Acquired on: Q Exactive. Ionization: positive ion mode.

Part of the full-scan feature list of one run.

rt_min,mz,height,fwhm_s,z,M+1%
18.64,519.838,3.1e5,23,-,-
18.64,594.804,3.0e5,26,-,-
18.64,762.764,2.6e5,17,-,-
18.64,168.938,2.3e5,31,-,-
18.64,721.777,2.2e5,29,-,-
18.64,594.833,2.1e5,13,-,-
18.64,708.312,1.9e5,19,-,-
18.64,274.787,1.8e5,26,-,-
18.64,765.740,1.6e5,20,-,-
18.64,466.856,1.1e5,12,-,-
18.66,656.802,4.4e5,19,-,-
18.66,170.950,3.7e5,28,-,-
18.66,659.777,3.5e5,22,-,-
18.66,711.755,2.9e5,23,-,-
18.66,128.963,2.7e5,31,-,-
18.66,572.805,2.5e5,23,-,-
18.66,686.330,2.4e5,13,-,-
18.66,593.806,2.3e5,29,-,-
18.66,413.266,1.7e5,32,-,-
18.66,949.267,1.5e5,7,-,-
18.66,740.815,1.5e5,26,-,-
18.66,142.967,1.3e5,25,-,-
18.66,128.933,1.1e5,10,-,-
18.66,90.091,9.7e4,19,-,-
18.66,75.199,8.9e4,28,-,-
18.68,404.886,3.2e5,31,-,-
18.68,466.887,2.7e5,26,-,-
18.68,234.933,2.6e5,12,-,-
18.68,728.321,2.0e5,22,-,-
18.68,70.315,1.9e5,10,-,-
18.68,212.033,1.8e5,34,-,-
18.68,611.868,1.7e5,31,-,-
18.68,843.303,1.7e5,16,-,-
18.68,136.062,1.5e5,81,-,-
18.68,234.898,1.4e5,9,-,-
18.68,827.741,1.4e5,25,-,-
18.68,168.890,1.1e5,13,-,-
18.68,107.641,1.0e5,16,-,-
18.68,717.332,9.9e4,9,-,-
18.71,168.954,2.8e5,22,-,-
18.71,678.768,2.6e5,9,-,-
18.71,226.905,8.0e4,15,-,-
18.73,128.961,4.8e5,39,-,-
18.73,235.011,2.0e5,16,-,-
18.73,234.937,1.4e5,10,-,-
18.73,128.970,1.3e5,22,-,-
18.73,209.942,8.7e4,15,-,-
18.76,128.941,1.7e5,32,-,-
18.76,127.970,8.6e4,16,-,-
18.78,123.055,1.3e5,22,-,-
18.78,72.758,8.8e4,7,-,-
18.78,464.845,8.8e4,15,-,-
18.78,908.746,8.7e4,6,-,-
18.78,747.829,8.3e4,7,-,-
18.78,279.159,8.0e4,84,-,-
18.78,88.112,5.9e4,81,-,-
18.81,186.944,1.6e5,28,-,-
18.81,210.943,7.9e4,9,-,-
18.81,398.872,5.6e4,18,-,-
18.83,247.166,8.9e4,75,-,-
18.85,88.076,1.7e5,328,-,-
18.85,329.005,9.8e4,77,-,-
18.85,224.128,7.2e4,79,-,-
18.85,74.096,6.1e4,78,-,-
18.88,128.916,4.4e5,16,-,-
18.88,115.050,8.6e4,71,-,-
18.88,420.318,7.0e4,72,-,-
18.88,163.071,6.3e4,71,-,-
18.90,180.964,1.6e5,37,-,-
18.90,484.895,1.1e5,21,-,-
18.90,75.055,7.2e4,72,-,-
18.90,101.071,6.3e4,46,-,-
18.93,172.153,6.2e4,68,-,-
18.93,111.055,5.1e4,44,-,-
18.93,158.165,5.0e4,24,-,-
18.93,112.112,4.5e4,9,-,-
18.93,418.870,4.4e4,12,-,-
18.93,312.907,4.4e4,15,-,-
18.93,188.176,3.9e4,26,-,-
18.93,112.087,3.8e4,6,-,-
18.95,140.972,1.7e5,59,-,-
18.95,433.331,6.6e4,71,-,-
18.95,203.223,5.0e4,54,-,-
18.95,819.787,4.2e4,6,-,-
18.95,799.780,4.0e4,6,-,-
18.98,536.166,7.4e4,75,-,-
18.98,291.887,3.8e4,12,-,-
19.00,502.812,2.1e5,11,-,-
19.00,652.766,9.3e4,11,-,-
19.00,608.777,9.3e4,12,-,-
19.00,674.746,9.2e4,12,-,-
19.00,714.766,8.5e4,14,-,-
19.00,436.841,6.0e4,9,-,-
19.00,780.711,4.3e4,6,-,-
19.00,922.749,4.1e4,9,-,-
19.03,462.820,3.2e5,12,-,-
19.03,418.856,2.5e5,14,-,-
19.03,568.784,1.8e5,11,-,-
19.03,608.802,9.9e4,11,-,-
19.03,144.921,7.7e4,15,-,-
19.03,546.803,7.7e4,11,-,-
19.03,144.932,6.9e4,17,-,-
19.03,754.783,6.5e4,8,-,-
19.03,194.118,6.5e4,71,-,-
19.03,732.802,6.4e4,12,-,-
19.03,102.128,5.1e4,71,-,-
19.03,358.853,4.7e4,14,-,-
19.03,838.766,4.3e4,9,-,-
19.03,736.748,4.2e4,9,-,-
19.03,900.767,4.0e4,6,-,-
19.05,334.873,4.8e5,14,-,-
19.05,312.892,2.7e5,12,-,-
19.05,224.912,2.6e5,12,-,-
19.05,268.902,1.8e5,14,-,-
19.05,440.838,1.7e5,14,-,-
19.05,480.856,1.6e5,14,-,-
19.05,542.857,1.4e5,14,-,-
19.05,228.910,1.3e5,14,-,-
19.05,502.838,1.3e5,14,-,-
19.05,524.821,1.2e5,11,-,-
19.05,292.882,1.1e5,14,-,-
19.05,564.839,1.1e5,14,-,-
19.05,670.802,9.5e4,11,-,-
19.05,330.876,9.5e4,12,-,-
19.05,586.820,9.0e4,14,-,-
19.05,630.783,9.0e4,11,-,-
19.05,692.783,8.4e4,11,-,-
19.05,648.820,8.1e4,14,-,-
19.05,690.720,6.1e4,8,-,-
19.05,626.838,4.6e4,12,-,-
19.05,624.751,4.5e4,6,-,-
19.05,798.748,4.5e4,8,-,-
19.08,149.023,2.7e5,75,-,-
19.08,396.874,1.4e5,14,-,-
19.08,228.196,1.2e5,84,1,19
19.08,584.757,9.7e4,9,-,-
19.08,518.787,8.8e4,11,-,-
19.08,327.008,8.4e4,77,-,-
19.08,580.812,7.6e4,8,-,-
19.08,686.775,5.7e4,8,-,-
19.08,624.776,5.6e4,8,-,-
19.08,668.740,5.4e4,8,-,-
19.08,374.827,5.2e4,9,-,-
19.08,602.795,5.0e4,14,-,-
19.08,708.757,4.5e4,9,-,-
19.08,748.775,4.1e4,8,-,-
19.08,730.741,3.8e4,8,-,-
19.10,372.829,3.7e5,11,-,-
19.10,350.847,2.8e5,12,-,-
19.10,412.822,2.3e5,9,-,-
19.10,478.794,1.9e5,11,-,-
19.10,434.830,1.3e5,11,-,-
19.10,144.933,1.0e5,17,-,-
19.10,496.830,9.8e4,11,-,-
19.10,558.830,9.5e4,9,-,-
19.10,456.812,9.3e4,9,-,-
19.10,144.922,9.2e4,14,-,-
19.10,412.847,9.2e4,12,-,-
19.10,664.794,6.2e4,8,-,-
19.10,518.812,6.0e4,9,-,-
19.10,540.795,5.0e4,9,-,-
19.10,144.881,4.7e4,14,-,-
19.10,662.732,4.2e4,8,-,-
19.10,680.766,4.0e4,9,-,-
19.13,494.768,1.4e5,9,-,-
19.13,328.865,1.3e5,15,-,-
19.13,512.804,7.0e4,12,-,-
19.13,600.732,6.6e4,8,-,-
19.13,534.761,5.9e4,8,-,-
19.13,596.787,4.8e4,12,-,-
19.13,702.750,4.6e4,9,-,-
19.13,618.768,4.3e4,8,-,-
19.13,284.876,4.1e4,15,-,-
19.13,640.750,4.0e4,9,-,-
19.13,616.706,3.9e4,11,-,-
19.13,144.975,3.9e4,9,-,-
19.16,388.803,2.4e5,12,-,-
19.16,428.796,1.5e5,11,-,-
19.16,510.742,1.0e5,11,-,-
19.16,244.883,1.0e5,17,-,-
19.16,450.804,9.7e4,11,-,-
19.16,428.821,9.0e4,14,-,-
19.16,472.786,6.9e4,11,-,-
19.16,574.804,6.3e4,12,-,-
19.16,240.886,6.0e4,15,-,-
19.16,534.786,5.3e4,11,-,-
19.16,718.724,4.3e4,11,-,-
19.16,656.724,4.0e4,9,-,-
19.16,696.741,4.0e4,9,-,-
19.16,550.735,3.9e4,9,-,-
19.18,80.954,1.7e5,22,-,-
19.18,444.770,1.0e5,12,-,-
19.18,324.830,1.0e5,14,-,-
19.18,160.893,7.8e4,17,-,-
19.18,390.801,4.6e4,11,-,-
19.18,368.819,4.3e4,12,-,-
19.18,650.715,4.3e4,11,-,-
19.21,366.821,1.9e5,14,-,-
19.21,202.892,1.8e5,15,-,-
19.21,404.777,1.7e5,15,-,-
19.21,488.760,6.8e4,12,-,-
19.21,420.332,5.7e4,68,-,-
19.21,612.760,5.2e4,12,-,-
19.21,550.760,4.6e4,11,-,-
19.21,750.670,4.4e4,11,-,-
19.21,610.697,4.2e4,8,-,-
19.23,340.803,9.0e4,26,-,-
19.23,160.895,8.9e4,22,-,-
19.23,528.779,8.3e4,12,-,-
19.23,526.716,7.8e4,12,-,-
19.23,590.779,7.7e4,15,-,-
19.23,460.744,7.3e4,17,-,-
19.23,164.898,6.8e4,20,-,-
19.23,406.775,6.0e4,12,-,-
19.23,156.946,4.4e4,34,-,-
19.23,160.892,4.0e4,12,-,-
19.26,338.805,3.4e5,20,-,-
19.26,344.839,1.4e5,17,-,-
19.26,444.795,1.3e5,22,-,-
19.26,466.778,6.9e4,15,-,-
19.26,666.690,5.6e4,17,-,-
19.26,504.734,5.2e4,19,-,-
19.26,422.749,4.5e4,36,-,-
19.26,566.734,4.4e4,19,-,-
19.26,213.160,4.4e4,71,-,-
19.26,712.716,4.3e4,14,-,-
19.28,260.857,3.0e5,22,-,-
19.28,382.795,2.3e5,28,-,-
19.28,138.920,1.2e5,23,-,-
19.28,544.753,8.7e4,33,-,-
19.28,160.896,8.5e4,17,-,-
19.28,606.753,8.2e4,34,-,-
19.28,482.752,7.3e4,34,-,-
19.28,542.690,6.6e4,23,-,-
19.28,262.855,6.3e4,23,-,-
19.28,628.734,6.0e4,14,-,-
19.28,400.767,5.8e4,29,-,-
19.28,384.793,5.8e4,37,-,-
19.28,195.123,5.7e4,72,-,-
19.28,160.955,4.2e4,20,-,-
19.28,429.240,4.1e4,32,-,-
19.28,346.838,3.8e4,15,-,-
19.31,218.866,2.0e5,22,-,-
19.31,360.813,1.8e5,25,-,-
19.31,420.751,1.4e5,31,-,-
19.31,176.869,6.9e4,17,-,-
19.31,322.857,5.9e4,25,-,-
19.31,728.689,5.8e4,20,-,-
19.31,462.768,4.6e4,29,-,-
19.31,254.865,3.9e4,28,-,-
19.34,232.842,3.1e5,23,-,-
19.34,644.708,7.8e4,37,-,-
19.34,338.831,7.0e4,23,-,-
19.34,176.882,6.2e4,20,-,-
19.34,476.718,5.9e4,31,-,-
19.34,176.883,5.7e4,22,-,-
19.34,520.709,5.5e4,31,-,-
19.36,276.831,3.0e5,20,-,-
19.36,354.779,2.3e5,28,-,-
19.36,376.787,1.8e5,23,-,-
19.36,180.872,1.5e5,23,-,-
19.36,460.770,1.4e5,26,-,-
19.36,356.777,9.6e4,29,-,-
19.36,436.725,8.6e4,28,-,-
19.36,622.726,8.2e4,28,-,-
19.36,378.785,6.8e4,22,-,-
19.36,498.726,6.6e4,26,-,-
19.36,362.811,5.3e4,28,-,-
19.36,574.637,3.9e4,25,-,-
19.39,314.787,4.3e5,23,-,-
19.39,176.872,1.6e5,8,-,-
19.39,398.769,1.6e5,31,-,-
19.39,316.785,1.5e5,22,-,-
19.39,234.840,1.0e5,20,-,-
19.39,103.955,5.5e4,72,-,-
19.39,582.708,5.4e4,34,-,-
19.39,172.919,4.7e4,31,-,-
19.39,522.771,4.2e4,26,-,-
19.39,766.645,3.8e4,37,-,-
19.41,370.753,9.8e4,23,-,-
19.41,278.829,9.5e4,22,-,-
19.41,560.726,9.1e4,26,-,-
19.41,476.744,8.6e4,23,-,-
19.41,682.662,5.5e4,26,-,-
19.41,782.619,5.1e4,26,1,37
19.41,438.788,4.5e4,19,-,-
19.44,414.743,9.2e4,22,-,-
19.44,660.682,8.7e4,26,-,-
19.44,251.185,5.8e4,68,-,-
19.44,598.682,5.6e4,23,-,-
19.44,760.637,4.9e4,26,1,36
19.44,576.700,4.8e4,22,-,-
19.44,217.107,4.0e4,60,-,-
19.44,478.742,3.9e4,26,-,-
19.47,250.051,2.5e5,49,-,-
19.47,191.128,1.2e5,84,-,-
19.47,662.680,4.7e4,25,-,-
19.47,372.752,4.1e4,20,-,-
19.49,744.664,5.2e4,28,-,-
19.49,638.700,5.1e4,23,-,-
19.49,536.683,4.2e4,22,-,-
19.57,558.663,5.0e4,34,-,-
19.59,146.980,3.4e5,85,-,-
19.59,145.986,4.2e4,66,-,-
19.70,163.133,4.8e4,65,-,-
19.83,218.892,5.3e4,22,-,-
19.83,510.742,4.0e4,16,-,-
19.85,213.098,8.9e4,66,1,13
19.88,388.803,7.8e4,20,-,-
19.88,428.796,4.5e4,17,-,-
19.91,372.829,7.1e4,14,-,-
19.91,226.180,5.6e4,68,-,-
19.93,306.858,1.5e5,16,-,-
19.93,172.133,1.3e5,68,-,-
19.93,350.848,5.2e4,16,-,-
19.93,119.040,5.1e4,28,-,-
19.93,139.018,3.8e4,37,-,-
19.96,184.920,1.8e5,14,-,-
19.96,164.067,1.5e5,47,1,13
19.96,123.040,1.4e5,62,-,-
19.96,290.884,1.3e5,9,-,-
19.96,412.822,4.2e4,11,-,-
19.98,250.892,2.3e5,12,-,-
19.98,140.972,4.1e4,11,-,-
